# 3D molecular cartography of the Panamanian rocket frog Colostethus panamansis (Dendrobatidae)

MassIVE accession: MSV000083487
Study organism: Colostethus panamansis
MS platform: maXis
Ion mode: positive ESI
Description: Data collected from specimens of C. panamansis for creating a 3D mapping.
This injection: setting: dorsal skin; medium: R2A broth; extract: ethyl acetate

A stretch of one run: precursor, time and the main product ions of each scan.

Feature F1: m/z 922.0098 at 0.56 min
116.079  8.9 | 174.080  8.1 | 240.063  9.6 | 273.062  5.5 | 362.074  6.2 | 367.971  6.2 | 368.965  5.4 | 411.970  6.5 | 578.945  6.8 | 695.816  7.8 | 922.011  100.0

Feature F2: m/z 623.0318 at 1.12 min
289.943  7.3 | 331.951  12.5 | 351.959  6.5 | 393.971  21.0 | 413.975  9.7 | 415.975  10.1 | 455.988  14.1 | 475.994  16.9 | 477.987  30.7 | 478.986  5.7 | 540.004  80.5 | 541.004  9.9 | 558.015  25.4 | 623.031  100.0

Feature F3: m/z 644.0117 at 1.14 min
106.950  8.4 | 122.924  15.7 | 190.912  14.2 | 207.046  7.3 | 226.943  8.5 | 232.906  13.9 | 242.926  33.6 | 258.895  9.9 | 274.873  8.5 | 300.890  20.6 | 479.227  7.8 | 641.284  26.9 | 642.284  8.7 | 644.009  100.0

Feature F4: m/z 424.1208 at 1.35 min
122.925  16.6 | 191.073  3.8 | 196.869  3.1 | 203.032  2.8 | 206.882  5.0 | 212.839  2.7 | 260.049  2.6 | 262.066  3.9 | 262.111  4.4 | 273.147  3.7 | 287.051  3.4 | 304.080  6.0 | 304.124  4.5 | 424.121  100.0

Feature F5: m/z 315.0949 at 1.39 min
97.072  10.1 | 99.044  16.8 | 112.040  19.2 | 127.036  12.8 | 152.070  10.5 | 173.087  12.0 | 180.897  16.3 | 192.090  11.9 | 212.132  16.5 | 224.104  11.2 | 238.109  13.6 | 246.095  10.4 | 272.144  17.9 | 315.094  100.0

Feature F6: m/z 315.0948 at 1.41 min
130.085  12.1 | 154.081  15.2 | 177.088  11.2 | 190.100  13.4 | 192.087  15.4 | 195.108  10.7 | 196.108  14.5 | 206.100  13.9 | 212.129  10.8 | 221.097  11.2 | 225.128  10.3 | 229.121  11.3 | 230.141  13.9 | 315.096  100.0

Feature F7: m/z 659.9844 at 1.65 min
189.086  100.0 | 212.127  15.3 | 230.139  14.9 | 274.128  21.0 | 543.233  18.3 | 587.223  19.4 | 604.238  17.3 | 605.238  75.3 | 606.236  23.1 | 623.247  73.6 | 624.262  13.8 | 640.265  14.7 | 641.259  94.9 | 642.262  27.0

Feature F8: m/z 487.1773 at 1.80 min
108.046  11.0 | 112.051  100.0 | 113.055  9.6 | 127.040  18.2 | 138.051  10.5 | 180.098  9.5 | 187.069  9.8 | 190.082  10.8 | 207.114  11.4 | 227.109  9.8 | 404.191  9.1 | 410.170  10.7 | 442.701  9.8 | 469.194  10.0

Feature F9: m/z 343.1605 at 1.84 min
127.087  100.0 | 128.088  7.6 | 153.103  6.4 | 155.080  25.4 | 155.119  8.0 | 166.097  6.6 | 183.112  14.3 | 189.087  55.0 | 198.122  7.1 | 225.117  11.5 | 284.145  6.4 | 286.140  8.9 | 290.147  8.6 | 308.158  7.5

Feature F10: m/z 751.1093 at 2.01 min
130.086  100.0 | 131.089  5.8 | 540.010  3.5 | 622.030  79.7 | 623.030  12.3 | 624.030  2.4

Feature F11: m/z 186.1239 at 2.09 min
99.052  18.5 | 103.041  8.1 | 112.082  13.5 | 113.030  8.1 | 115.084  20.6 | 116.071  73.5 | 129.098  11.2 | 130.096  20.5 | 133.098  8.1 | 143.092  10.1 | 158.096  19.1 | 169.058  12.6 | 175.117  100.0 | 176.118  18.9

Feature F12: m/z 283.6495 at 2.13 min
110.073  6.2 | 130.088  4.1 | 134.071  5.5 | 139.050  4.4 | 180.079  8.1 | 181.097  86.5 | 208.109  15.7 | 209.093  95.4 | 225.122  7.9 | 227.102  100.0 | 244.123  5.8 | 246.096  4.9 | 251.115  13.6 | 269.127  14.6

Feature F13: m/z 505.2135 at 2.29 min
112.051  49.7 | 138.053  21.7 | 174.079  22.3 | 189.088  16.2 | 205.097  100.0 | 233.094  39.7 | 235.108  38.4 | 236.108  17.0 | 253.120  75.5 | 281.111  11.7 | 286.145  16.0 | 421.170  43.3 | 422.178  12.6 | 451.182  16.8

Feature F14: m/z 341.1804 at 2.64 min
110.069  5.6 | 127.042  6.7 | 127.084  5.2 | 147.077  27.3 | 148.079  7.5 | 158.093  10.5 | 167.118  6.5 | 174.089  5.7 | 175.118  5.3 | 195.078  7.9 | 227.104  11.6 | 229.130  6.0 | 244.129  100.0 | 245.131  24.1

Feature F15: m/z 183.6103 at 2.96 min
95.058  4.8 | 110.072  100.0 | 111.072  17.9 | 130.098  5.2 | 131.980  4.2 | 139.065  4.1 | 139.085  4.4 | 153.141  4.2 | 153.955  4.5 | 156.079  59.5 | 157.082  13.1 | 166.060  6.8 | 175.127  4.1 | 177.986  5.1

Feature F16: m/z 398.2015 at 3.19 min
110.071  86.7 | 119.062  9.4 | 155.086  9.9 | 178.133  56.7 | 181.058  9.6 | 201.110  10.7 | 206.133  10.9 | 223.156  100.0 | 224.159  11.4 | 227.135  11.0 | 235.098  9.6 | 251.151  16.4 | 362.180  12.5 | 398.198  12.0

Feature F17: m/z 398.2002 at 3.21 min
110.071  100.0 | 112.057  7.8 | 138.067  13.1 | 175.120  8.9 | 178.135  58.4 | 179.138  11.1 | 180.108  8.3 | 206.125  8.6 | 216.125  8.2 | 223.157  66.4 | 224.155  14.9 | 251.149  25.9 | 362.179  9.9 | 398.205  14.0

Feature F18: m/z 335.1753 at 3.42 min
128.105  9.3 | 129.103  8.1 | 150.061  8.9 | 159.112  100.0 | 173.130  13.0 | 174.128  9.3 | 187.109  13.4 | 197.104  17.7 | 203.067  9.6 | 207.109  11.8 | 209.094  17.2 | 253.120  20.0 | 321.163  9.6 | 335.174  23.7

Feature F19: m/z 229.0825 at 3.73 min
120.080  18.5 | 121.088  6.5 | 123.054  14.5 | 141.066  100.0 | 142.069  33.2 | 157.085  6.7 | 166.949  11.3 | 169.059  13.2 | 169.098  7.1 | 181.094  9.2 | 186.072  7.4 | 211.074  25.4 | 211.112  8.9 | 225.117  7.0

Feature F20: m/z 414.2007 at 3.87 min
113.127  8.4 | 127.087  11.9 | 155.080  18.0 | 171.070  10.3 | 189.087  100.0 | 217.122  9.2 | 244.126  14.0 | 259.150  9.0 | 286.142  51.0 | 288.146  13.8 | 306.117  8.7 | 308.194  9.4 | 353.230  9.0 | 371.155  10.0

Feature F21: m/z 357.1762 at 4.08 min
127.085  11.4 | 130.051  8.3 | 143.082  15.1 | 155.080  24.0 | 164.080  11.8 | 171.077  24.8 | 175.116  9.4 | 187.106  100.0 | 188.112  20.4 | 209.095  7.8 | 227.103  8.6 | 244.127  33.4 | 313.138  7.8 | 357.179  27.2

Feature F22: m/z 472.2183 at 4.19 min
124.072  9.8 | 130.051  12.5 | 148.061  15.5 | 181.097  16.2 | 187.070  18.8 | 187.105  14.7 | 205.079  11.4 | 209.091  14.0 | 240.139  10.8 | 268.134  11.5 | 291.135  11.7 | 343.172  12.8 | 388.187  15.1 | 472.217  100.0

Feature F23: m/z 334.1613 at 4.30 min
98.062  8.5 | 105.033  10.7 | 114.092  27.4 | 129.104  13.6 | 136.078  8.6 | 155.079  9.3 | 159.113  100.0 | 162.092  10.6 | 169.096  8.4 | 182.062  10.5 | 190.957  9.3 | 196.953  10.2 | 312.157  10.0 | 332.154  10.1

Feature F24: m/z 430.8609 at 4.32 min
130.052  15.4 | 136.931  15.3 | 159.075  8.4 | 159.113  30.8 | 187.107  19.6 | 188.110  11.5 | 190.966  18.9 | 221.074  8.8 | 234.910  25.1 | 252.921  32.6 | 270.930  100.0 | 288.944  16.8 | 334.164  10.6 | 350.897  15.4

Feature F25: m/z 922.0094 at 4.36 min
196.962  8.6 | 336.678  5.2 | 350.901  15.5 | 356.698  5.2 | 407.218  5.7 | 428.998  5.0 | 430.860  28.7 | 433.120  5.3 | 441.215  5.8 | 467.866  5.2 | 478.217  6.3 | 528.841  6.0 | 790.972  5.8 | 922.013  100.0

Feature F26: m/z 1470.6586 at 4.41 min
98.988  18.6 | 196.961  60.7 | 245.075  15.1 | 294.938  100.0 | 392.915  88.1 | 409.943  5.8 | 490.891  70.5 | 588.872  49.8 | 590.872  9.0 | 686.845  34.9 | 784.827  13.3 | 882.801  22.3 | 980.760  6.1 | 1078.741  6.2

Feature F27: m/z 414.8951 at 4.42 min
120.966  100.0 | 138.976  6.9 | 147.081  4.9 | 149.059  16.0 | 157.130  3.7 | 169.057  3.8 | 189.084  4.1 | 205.100  3.6 | 218.946  23.0 | 254.951  3.7 | 256.947  7.2 | 287.152  3.9 | 300.890  3.8 | 309.155  3.4

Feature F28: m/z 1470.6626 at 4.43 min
98.979  3.3 | 196.962  79.8 | 294.939  77.5 | 392.915  100.0 | 394.913  3.3 | 490.889  62.2 | 588.869  48.4 | 686.845  24.4 | 688.849  3.4 | 784.823  20.1 | 882.821  10.6 | 980.776  6.0 | 1078.769  4.5 | 1176.726  6.1

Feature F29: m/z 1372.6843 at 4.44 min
98.985  5.2 | 196.961  46.7 | 279.043  3.6 | 294.937  70.9 | 392.915  100.0 | 472.221  3.7 | 489.658  3.2 | 490.891  73.9 | 492.924  5.4 | 588.871  38.0 | 686.849  26.0 | 688.834  5.6 | 784.842  14.3 | 882.808  4.5

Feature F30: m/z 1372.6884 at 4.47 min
196.960  67.6 | 294.939  84.0 | 392.912  100.0 | 394.919  2.6 | 477.201  2.8 | 490.891  90.7 | 492.898  5.0 | 588.869  47.6 | 686.850  19.0 | 784.829  14.9 | 882.795  8.9 | 980.787  3.9 | 1042.996  2.6 | 1078.757  3.5

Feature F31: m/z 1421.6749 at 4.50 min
98.984  12.8 | 196.961  100.0 | 294.937  74.2 | 295.027  5.9 | 392.914  70.8 | 441.035  5.5 | 490.890  51.3 | 588.871  50.3 | 590.870  4.6 | 686.844  28.1 | 784.825  24.1 | 882.802  23.1 | 980.805  11.1 | 1078.745  5.1

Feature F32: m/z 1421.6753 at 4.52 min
98.985  10.3 | 196.961  100.0 | 294.938  89.3 | 392.913  56.0 | 490.891  66.5 | 539.008  4.4 | 588.868  42.7 | 639.251  5.1 | 686.846  30.7 | 784.818  19.9 | 786.835  6.0 | 882.810  13.7 | 980.785  11.9 | 1078.734  5.8

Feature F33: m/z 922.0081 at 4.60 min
136.938  7.6 | 196.959  5.9 | 234.912  4.6 | 332.889  14.0 | 350.890  12.7 | 373.897  4.3 | 416.854  4.3 | 430.862  19.7 | 432.874  4.1 | 433.942  5.6 | 435.244  4.1 | 445.829  4.7 | 528.839  6.2 | 922.017  100.0

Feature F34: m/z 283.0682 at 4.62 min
99.043  6.1 | 111.091  17.0 | 112.098  8.2 | 139.086  15.2 | 140.090  7.0 | 157.092  7.0 | 167.084  12.2 | 185.092  100.0 | 186.097  6.7 | 192.126  8.0 | 249.887  6.1 | 263.137  5.4 | 264.152  5.4 | 267.877  5.6

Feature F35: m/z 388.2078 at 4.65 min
178.050  11.5 | 179.117  96.4 | 207.111  64.6 | 208.118  8.1 | 209.129  45.8 | 269.090  7.4 | 275.128  8.9 | 292.167  9.0 | 304.166  100.0 | 305.175  7.4 | 316.165  8.9 | 352.182  9.4 | 369.669  7.8 | 386.197  8.6

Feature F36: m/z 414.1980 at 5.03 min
120.966  100.0 | 141.100  18.9 | 143.081  39.5 | 149.059  21.0 | 155.082  26.3 | 169.099  33.6 | 171.078  51.6 | 226.120  24.9 | 244.128  89.5 | 256.941  18.4 | 268.125  16.2 | 301.156  24.6 | 311.180  18.2 | 414.196  27.3

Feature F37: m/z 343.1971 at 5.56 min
107.050  10.6 | 147.076  14.5 | 150.051  9.3 | 152.056  18.4 | 156.083  9.3 | 169.135  42.0 | 187.101  9.9 | 197.129  14.0 | 244.129  100.0 | 245.133  9.1 | 270.128  9.9 | 280.118  16.4 | 308.115  20.1 | 326.132  14.3

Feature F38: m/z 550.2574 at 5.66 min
209.127  78.5 | 210.135  30.9 | 304.166  34.9 | 306.181  18.4 | 334.183  19.9 | 352.195  16.5 | 353.190  15.4 | 436.199  24.4 | 438.216  15.4 | 496.229  25.0 | 497.237  29.6 | 514.241  100.0 | 516.251  51.6 | 532.255  46.6

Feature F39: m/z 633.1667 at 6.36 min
97.033  3.5 | 133.054  2.7 | 136.005  2.5 | 136.062  87.6 | 137.063  5.5 | 168.080  2.4 | 253.120  2.5 | 261.141  2.5 | 268.105  100.0 | 269.105  10.2 | 398.194  2.5 | 404.035  4.5 | 540.031  2.6 | 545.222  3.0

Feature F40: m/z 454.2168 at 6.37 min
136.063  100.0 | 245.129  26.3 | 268.106  21.7 | 273.125  16.7 | 275.142  29.2 | 276.145  12.0 | 286.139  14.4 | 304.165  50.5 | 323.705  8.8 | 370.173  43.4 | 371.188  16.3 | 382.189  9.9 | 400.185  14.4 | 454.223  12.2

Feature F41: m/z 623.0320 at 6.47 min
289.943  8.8 | 331.953  10.6 | 351.960  10.9 | 393.971  19.0 | 413.978  16.0 | 415.972  14.4 | 455.987  19.7 | 457.983  5.7 | 475.994  18.9 | 477.991  37.9 | 540.007  87.6 | 541.009  11.3 | 558.015  31.4 | 623.032  100.0

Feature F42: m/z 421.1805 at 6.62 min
111.047  14.8 | 162.091  17.4 | 164.107  22.0 | 192.107  17.2 | 195.113  31.4 | 213.120  40.2 | 230.133  16.2 | 291.136  41.4 | 293.150  16.8 | 305.149  25.0 | 337.140  100.0 | 338.147  43.5 | 339.156  21.9 | 367.139  19.8

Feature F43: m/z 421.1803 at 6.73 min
165.099  15.3 | 176.107  13.2 | 192.104  17.5 | 195.110  21.3 | 213.125  44.6 | 230.136  21.8 | 291.133  32.1 | 293.152  12.7 | 305.150  24.7 | 337.137  100.0 | 338.146  24.2 | 339.157  13.0 | 349.144  14.9 | 367.152  18.2

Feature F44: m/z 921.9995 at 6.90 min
155.089  14.4 | 200.142  8.2 | 215.141  8.4 | 252.981  7.4 | 288.173  6.6 | 302.132  6.2 | 312.121  7.1 | 402.104  6.4 | 454.242  6.7 | 491.861  6.3 | 557.028  8.3 | 692.971  6.3 | 838.008  6.8 | 922.008  100.0

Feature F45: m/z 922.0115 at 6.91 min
143.171  6.3 | 155.082  33.0 | 240.908  6.8 | 281.343  13.1 | 304.143  5.3 | 390.232  5.6 | 416.804  7.1 | 497.521  6.8 | 523.965  5.9 | 551.815  5.7 | 588.136  7.5 | 653.676  7.2 | 691.802  6.6 | 922.004  100.0

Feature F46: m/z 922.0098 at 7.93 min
302.168  8.0 | 348.172  10.7 | 369.141  6.1 | 438.158  7.3 | 446.202  8.3 | 518.213  7.4 | 529.944  6.2 | 548.193  7.0 | 602.197  7.0 | 673.166  6.8 | 736.136  7.4 | 789.979  6.4 | 794.250  7.1 | 922.017  100.0

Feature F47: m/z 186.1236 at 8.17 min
113.001  100.0 | 114.003  5.9 | 116.069  12.5 | 130.098  10.9 | 130.140  7.5 | 131.008  5.4 | 144.069  7.5 | 158.093  12.6 | 166.942  6.9 | 168.915  6.5 | 175.119  33.2 | 175.162  8.6 | 176.118  11.3

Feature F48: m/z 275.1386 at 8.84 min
96.045  6.3 | 105.069  8.2 | 118.067  6.8 | 120.081  100.0 | 121.084  9.6 | 130.065  13.6 | 132.083  66.1 | 133.084  6.6 | 178.087  22.9 | 186.091  26.9 | 201.139  8.8 | 231.118  14.9 | 259.110  11.2 | 275.142  24.8

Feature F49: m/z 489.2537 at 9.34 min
102.056  18.7 | 130.050  29.9 | 142.087  14.6 | 148.061  33.7 | 169.062  16.3 | 198.078  15.1 | 201.124  100.0 | 211.107  41.5 | 211.141  14.7 | 229.117  38.3 | 229.149  20.0 | 230.114  26.4 | 243.132  15.4 | 261.146  45.9

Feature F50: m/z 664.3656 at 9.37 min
136.059  9.0 | 147.075  13.9 | 148.078  5.3 | 169.132  18.8 | 183.148  5.5 | 226.120  5.1 | 227.103  5.4 | 229.153  22.4 | 244.128  100.0 | 245.131  12.4 | 322.178  10.6 | 326.205  12.0 | 348.069  9.8 | 393.250  6.7

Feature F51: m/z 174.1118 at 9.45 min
103.037  4.5 | 103.056  12.5 | 116.106  5.0 | 117.052  4.0 | 118.063  13.1 | 118.111  3.8 | 128.058  4.4 | 130.066  100.0 | 131.069  3.1 | 133.062  4.4 | 156.025  5.6 | 157.074  3.5 | 161.106  3.5

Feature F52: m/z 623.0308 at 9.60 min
331.955  9.5 | 351.960  8.3 | 371.968  4.3 | 393.973  19.4 | 413.977  15.2 | 415.970  12.9 | 455.988  16.7 | 457.982  6.0 | 475.993  17.7 | 477.988  32.7 | 540.006  88.2 | 541.007  10.3 | 558.017  31.5 | 623.031  100.0

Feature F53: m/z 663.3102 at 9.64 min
101.076  1.6 | 224.082  2.6 | 227.067  1.5 | 306.142  1.6 | 308.158  2.3 | 350.144  1.9 | 396.151  2.1 | 475.236  1.4 | 493.202  2.4 | 550.219  1.5 | 560.284  12.4 | 561.283  2.1 | 606.298  3.3 | 663.311  100.0

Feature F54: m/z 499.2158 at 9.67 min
116.036  7.3 | 141.104  6.7 | 159.089  6.1 | 173.128  100.0 | 174.132  10.4 | 186.020  17.3 | 197.093  8.6 | 201.125  92.3 | 202.125  8.9 | 208.102  6.6 | 211.099  8.3 | 233.164  7.9 | 299.099  50.2 | 314.221  6.7

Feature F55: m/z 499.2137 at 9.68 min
173.128  100.0 | 181.097  5.7 | 183.146  7.5 | 185.094  6.2 | 186.017  6.4 | 197.130  8.1 | 199.175  9.5 | 201.124  83.5 | 210.072  7.4 | 245.081  8.2 | 299.098  63.6 | 300.100  9.3 | 325.153  6.1 | 330.045  5.6

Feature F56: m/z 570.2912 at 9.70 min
120.080  4.0 | 126.055  2.8 | 136.060  2.6 | 166.085  3.4 | 183.114  5.3 | 195.115  6.0 | 225.123  4.6 | 229.154  3.0 | 263.138  100.0 | 264.140  14.9 | 308.161  4.2 | 314.192  2.6 | 360.192  64.9 | 361.194  16.8

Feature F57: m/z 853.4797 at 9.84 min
183.148  100.0 | 211.145  25.3 | 266.113  41.2 | 324.226  20.2 | 385.186  82.5 | 386.193  17.7 | 413.180  70.8 | 441.305  28.4 | 510.236  34.0 | 595.321  39.7 | 596.326  21.3 | 623.318  61.0 | 624.328  18.0 | 736.397  18.0

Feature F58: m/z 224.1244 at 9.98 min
97.075  63.6 | 111.132  55.8 | 112.076  53.9 | 132.158  55.8 | 134.096  100.0 | 147.077  57.3 | 178.011  60.7 | 178.148  62.6 | 182.047  68.9 | 190.991  53.4 | 207.029  90.8 | 208.031  76.2 | 209.012  91.3 | 210.012  58.7

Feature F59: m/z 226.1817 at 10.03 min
120.012  22.0 | 121.997  6.2 | 132.010  12.3 | 132.084  10.3 | 178.017  100.0 | 179.101  8.4 | 180.104  6.3 | 181.001  6.6 | 181.039  6.4 | 192.993  6.9 | 206.073  6.5 | 208.035  15.3 | 208.131  7.9 | 212.115  6.2

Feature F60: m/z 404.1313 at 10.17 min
109.102  9.1 | 119.034  8.6 | 130.051  15.1 | 136.061  100.0 | 155.115  8.3 | 167.080  8.8 | 169.138  7.2 | 175.106  9.8 | 190.093  7.5 | 214.084  7.7 | 229.154  11.8 | 243.121  7.8 | 245.075  7.5 | 393.988  7.9

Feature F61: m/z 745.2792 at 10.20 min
120.081  49.0 | 121.083  17.5 | 182.090  14.4 | 245.090  70.5 | 246.097  20.1 | 292.126  18.4 | 302.110  74.4 | 303.116  20.5 | 329.148  20.6 | 345.156  17.7 | 371.145  20.0 | 389.142  13.1 | 417.143  100.0 | 418.149  16.7

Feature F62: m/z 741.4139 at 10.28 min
120.081  20.2 | 227.113  10.5 | 228.112  11.2 | 233.141  7.1 | 245.089  13.9 | 255.113  60.9 | 256.118  12.3 | 283.108  87.4 | 284.110  20.8 | 380.157  100.0 | 381.162  23.5 | 465.248  11.6 | 493.241  33.3 | 606.332  12.2

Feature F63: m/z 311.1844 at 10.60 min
110.063  7.4 | 126.060  7.4 | 153.058  29.2 | 163.111  27.5 | 165.077  7.6 | 191.104  15.1 | 197.153  6.9 | 209.118  100.0 | 210.116  12.8 | 223.113  13.5 | 237.116  7.4 | 238.118  9.7 | 296.099  7.3 | 309.331  8.0

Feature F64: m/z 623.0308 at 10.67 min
289.944  9.7 | 331.951  9.3 | 351.962  9.3 | 393.969  17.9 | 413.978  9.1 | 415.972  13.4 | 455.985  17.2 | 457.983  5.6 | 475.992  18.0 | 477.988  32.9 | 540.006  81.0 | 541.006  10.6 | 558.017  28.3 | 623.033  100.0

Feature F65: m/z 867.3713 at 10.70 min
152.071  5.3 | 250.057  4.9 | 330.056  15.1 | 344.103  5.8 | 407.104  4.9 | 437.197  16.0 | 438.201  8.0 | 447.072  4.9 | 453.166  100.0 | 454.176  15.9 | 455.178  19.1 | 458.116  4.9 | 563.500  55.1 | 564.503  15.8

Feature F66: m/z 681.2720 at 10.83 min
111.079  4.4 | 130.962  4.3 | 169.135  4.9 | 266.152  5.3 | 437.201  4.9 | 561.254  5.2 | 591.274  20.2 | 620.231  4.5 | 622.026  6.5 | 636.279  5.1 | 678.432  6.8 | 679.252  5.0 | 679.457  12.6 | 681.274  100.0

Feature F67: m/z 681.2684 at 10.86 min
157.137  8.8 | 173.085  22.6 | 208.098  7.0 | 235.104  7.6 | 244.121  8.3 | 335.106  7.5 | 419.204  7.5 | 589.197  7.2 | 589.268  12.8 | 591.275  27.8 | 593.272  7.6 | 635.284  9.3 | 679.441  20.5 | 681.271  100.0

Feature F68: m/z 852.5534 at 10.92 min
152.075  8.0 | 188.099  9.8 | 220.032  8.3 | 240.053  6.3 | 250.040  8.2 | 268.072  6.6 | 315.133  7.6 | 483.155  6.4 | 536.240  6.4 | 549.490  100.0 | 550.497  48.1 | 551.493  11.5 | 768.524  9.3 | 770.542  6.6

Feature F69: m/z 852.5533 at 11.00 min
152.066  5.7 | 188.079  8.8 | 196.098  5.6 | 211.137  5.5 | 220.035  12.5 | 221.226  7.1 | 239.234  12.1 | 268.065  6.7 | 408.078  5.3 | 441.117  5.9 | 549.484  100.0 | 550.495  32.3 | 644.331  5.7 | 768.519  9.7

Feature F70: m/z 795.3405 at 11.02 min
330.059  5.4 | 359.115  6.0 | 382.201  4.8 | 436.201  6.3 | 437.195  6.7 | 439.124  5.0 | 447.211  4.8 | 450.228  5.9 | 484.170  5.4 | 565.253  4.7 | 703.318  6.2 | 705.340  6.7 | 749.331  6.1 | 795.338  100.0

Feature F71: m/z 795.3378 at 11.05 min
136.066  12.6 | 173.077  12.2 | 207.097  8.0 | 234.992  8.1 | 262.129  8.2 | 307.124  9.3 | 411.207  8.7 | 426.085  9.1 | 467.167  8.1 | 484.703  8.4 | 705.350  11.9 | 749.353  9.1 | 792.350  8.8 | 795.349  100.0

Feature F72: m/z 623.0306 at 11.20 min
287.949  6.3 | 289.945  8.4 | 331.955  10.8 | 351.958  8.5 | 393.972  24.0 | 413.979  17.8 | 415.971  14.1 | 455.988  21.3 | 475.992  23.1 | 477.988  41.2 | 540.006  92.8 | 541.009  16.4 | 558.014  31.1 | 623.032  100.0

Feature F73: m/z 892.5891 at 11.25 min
123.037  4.0 | 137.133  3.9 | 188.093  12.2 | 220.023  6.1 | 233.221  5.5 | 268.073  4.2 | 286.070  4.0 | 293.236  4.0 | 563.505  10.5 | 564.540  4.8 | 589.519  100.0 | 590.524  22.7 | 591.517  8.7 | 808.556  8.9

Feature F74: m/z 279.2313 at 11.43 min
97.076  7.2 | 99.043  7.4 | 107.088  6.9 | 109.064  6.8 | 118.075  7.5 | 147.048  16.2 | 149.023  100.0 | 150.024  25.1 | 178.103  8.6 | 181.083  7.2 | 187.083  7.4 | 195.125  13.1 | 210.040  9.1 | 239.233  8.9

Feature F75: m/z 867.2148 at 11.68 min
147.105  5.9 | 188.096  5.2 | 206.104  4.6 | 220.033  11.8 | 250.045  6.1 | 304.086  6.5 | 554.005  43.4 | 555.015  9.9 | 563.504  100.0 | 564.505  41.9 | 565.503  9.9 | 567.499  4.7 | 587.557  14.6 | 867.213  8.9

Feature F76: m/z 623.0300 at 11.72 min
289.944  7.1 | 331.954  10.2 | 351.960  8.9 | 393.972  20.5 | 395.964  5.9 | 413.977  12.7 | 415.972  13.8 | 455.988  17.6 | 475.995  19.8 | 477.989  36.5 | 540.008  79.2 | 541.009  9.6 | 558.017  28.4 | 623.033  100.0

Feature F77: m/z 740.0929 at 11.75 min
120.965  17.0 | 125.060  14.2 | 164.007  31.5 | 170.087  20.6 | 177.165  13.0 | 185.080  22.4 | 242.134  29.8 | 323.127  14.7 | 577.504  13.0 | 599.488  26.3 | 697.470  16.7 | 737.500  22.6 | 738.499  15.2 | 740.090  100.0

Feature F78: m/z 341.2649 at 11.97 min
95.087  7.4 | 112.076  8.3 | 125.078  6.1 | 139.070  5.5 | 147.086  9.0 | 177.114  6.8 | 185.057  6.6 | 200.120  6.2 | 231.080  6.5 | 237.163  5.8 | 267.169  5.5 | 292.142  5.7 | 298.160  9.1 | 341.265  100.0

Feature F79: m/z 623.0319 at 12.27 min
269.936  5.9 | 331.954  13.8 | 351.961  9.5 | 352.941  5.8 | 393.968  19.0 | 413.978  10.5 | 415.973  9.7 | 455.991  22.5 | 475.993  21.0 | 477.991  30.9 | 540.009  95.2 | 541.008  10.0 | 558.018  36.8 | 623.033  100.0

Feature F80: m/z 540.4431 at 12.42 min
109.105  6.9 | 133.085  18.2 | 237.114  10.6 | 268.121  6.7 | 281.291  12.3 | 282.280  100.0 | 283.027  7.6 | 283.289  27.6 | 299.309  15.2 | 310.190  7.2 | 327.201  25.6 | 461.283  10.1 | 485.303  8.1 | 537.518  9.3

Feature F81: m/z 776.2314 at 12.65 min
167.055  16.8 | 223.063  38.2 | 225.047  18.2 | 285.008  24.4 | 286.007  13.8 | 299.059  52.1 | 300.062  26.3 | 355.070  100.0 | 356.074  26.4 | 357.070  16.5 | 359.031  43.8 | 361.030  14.9 | 371.102  34.3 | 429.085  27.6

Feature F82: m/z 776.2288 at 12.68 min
223.064  33.1 | 225.041  16.2 | 281.051  18.1 | 285.008  34.7 | 299.062  49.3 | 300.061  13.6 | 355.069  100.0 | 356.068  28.7 | 357.076  15.7 | 359.029  41.6 | 360.030  15.3 | 361.028  13.4 | 371.102  34.6 | 429.088  29.0

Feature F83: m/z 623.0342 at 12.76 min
291.935  7.2 | 309.951  6.1 | 331.953  6.2 | 333.949  7.9 | 393.972  17.9 | 413.977  7.9 | 415.972  11.5 | 455.989  17.9 | 475.991  22.7 | 477.992  36.9 | 540.004  85.6 | 541.008  12.0 | 558.018  24.3 | 623.032  100.0

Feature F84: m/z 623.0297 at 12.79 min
289.942  5.7 | 331.957  13.6 | 373.961  7.5 | 393.972  22.8 | 413.978  14.9 | 415.972  6.7 | 455.986  19.7 | 457.987  5.6 | 475.993  22.4 | 477.989  28.2 | 540.004  79.6 | 541.008  6.7 | 558.019  22.1 | 623.032  100.0

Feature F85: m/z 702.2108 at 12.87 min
223.063  52.1 | 225.044  16.7 | 285.009  34.4 | 299.061  62.5 | 300.064  15.2 | 355.069  100.0 | 356.071  28.5 | 357.068  21.0 | 359.029  47.5 | 360.030  18.8 | 371.102  29.6 | 373.085  16.8 | 429.088  28.7 | 430.092  12.5

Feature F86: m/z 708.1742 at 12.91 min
224.067  25.9 | 225.053  23.3 | 299.060  32.5 | 301.059  29.1 | 355.074  27.7 | 356.071  57.1 | 357.068  100.0 | 358.069  58.2 | 373.099  37.9 | 374.100  28.7 | 430.097  22.3 | 431.085  29.4 | 432.089  41.6 | 708.169  84.5

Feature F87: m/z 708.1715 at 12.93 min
224.060  41.3 | 225.058  47.9 | 299.062  39.1 | 301.058  54.7 | 355.072  45.5 | 356.072  79.2 | 357.070  96.0 | 358.071  69.9 | 360.022  49.4 | 372.102  45.8 | 373.107  69.2 | 374.102  60.6 | 431.085  42.8 | 708.169  100.0

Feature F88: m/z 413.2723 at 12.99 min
103.039  63.1 | 123.050  83.6 | 123.085  69.0 | 147.079  57.9 | 150.053  50.9 | 153.059  70.1 | 163.113  95.9 | 200.146  52.6 | 227.149  56.7 | 249.036  66.1 | 253.115  53.8 | 254.076  58.5 | 411.268  55.0 | 411.303  100.0

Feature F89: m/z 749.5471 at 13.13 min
197.078  9.8 | 223.076  7.6 | 225.124  7.3 | 227.200  7.0 | 231.130  8.4 | 280.052  7.5 | 353.169  7.7 | 357.158  9.1 | 442.206  7.4 | 535.472  7.1 | 589.518  7.1 | 688.269  7.9 | 747.468  8.9 | 749.552  100.0

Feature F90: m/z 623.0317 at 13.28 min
244.932  6.2 | 289.946  6.4 | 311.951  7.1 | 353.955  7.3 | 393.976  23.2 | 413.975  7.5 | 415.970  10.6 | 455.984  17.1 | 476.002  14.0 | 477.995  16.1 | 540.004  100.0 | 541.016  10.6 | 558.016  16.7 | 623.036  71.6

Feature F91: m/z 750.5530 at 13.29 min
117.058  13.2 | 191.101  14.1 | 194.029  11.2 | 219.985  16.6 | 225.081  11.1 | 231.939  11.1 | 314.107  15.9 | 329.104  13.0 | 572.205  13.8 | 598.992  14.6 | 659.255  18.4 | 707.261  11.2 | 748.351  25.0 | 750.549  100.0
